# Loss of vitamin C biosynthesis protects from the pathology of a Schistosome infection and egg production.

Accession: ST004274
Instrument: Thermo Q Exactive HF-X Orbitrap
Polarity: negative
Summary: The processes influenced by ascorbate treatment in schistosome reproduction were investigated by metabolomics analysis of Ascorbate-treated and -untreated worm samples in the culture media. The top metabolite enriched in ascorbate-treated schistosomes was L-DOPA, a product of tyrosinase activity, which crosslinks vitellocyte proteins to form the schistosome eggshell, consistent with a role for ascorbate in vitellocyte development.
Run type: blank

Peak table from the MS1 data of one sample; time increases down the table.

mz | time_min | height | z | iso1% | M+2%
238.108 | 5.83 | 2.0e5 | - | - | -
243.088 | 5.83 | 1.9e5 | - | - | -
148.895 | 5.83 | 1.8e5 | - | - | -
225.088 | 5.83 | 1.6e5 | - | - | -
346.162 | 5.83 | 1.5e5 | - | - | -
177.040 | 5.83 | 1.4e5 | - | - | -
355.062 | 5.85 | 1.6e6 | - | - | -
256.060 | 5.85 | 9.6e5 | - | - | -
129.019 | 5.85 | 9.5e5 | - | - | -
340.998 | 5.85 | 8.6e5 | - | - | -
339.000 | 5.85 | 7.9e5 | - | - | -
227.104 | 5.85 | 7.5e5 | - | - | -
192.023 | 5.85 | 6.4e5 | - | - | -
278.055 | 5.85 | 3.9e5 | - | - | -
111.009 | 5.85 | 3.8e5 | - | - | -
275.071 | 5.85 | 3.5e5 | - | - | -
258.056 | 5.85 | 3.4e5 | - | - | -
171.832 | 5.85 | 2.6e5 | - | - | -
316.151 | 5.85 | 2.6e5 | - | - | -
142.917 | 5.85 | 2.5e5 | - | - | -
413.168 | 5.85 | 2.3e5 | - | - | -
339.051 | 5.85 | 2.3e5 | - | - | -
573.115 | 5.85 | 2.2e5 | - | - | -
328.082 | 5.85 | 1.8e5 | - | - | -
184.061 | 5.85 | 1.8e5 | - | - | -
199.072 | 5.85 | 1.7e5 | - | - | -
135.895 | 5.85 | 1.7e5 | - | - | -
144.067 | 5.85 | 1.3e5 | - | - | -
283.030 | 5.85 | 1.1e5 | - | - | -
152.887 | 5.87 | 1.2e6 | - | - | -
209.989 | 5.87 | 8.3e5 | - | - | -
136.991 | 5.87 | 4.6e5 | - | - | -
118.900 | 5.87 | 4.6e5 | - | - | -
169.098 | 5.87 | 4.5e5 | - | - | -
151.890 | 5.87 | 3.8e5 | - | - | -
113.036 | 5.87 | 2.7e5 | - | - | -
136.863 | 5.87 | 2.4e5 | - | - | -
281.091 | 5.87 | 2.2e5 | - | - | -
354.131 | 5.87 | 2.1e5 | - | - | -
171.831 | 5.87 | 2.1e5 | - | - | -
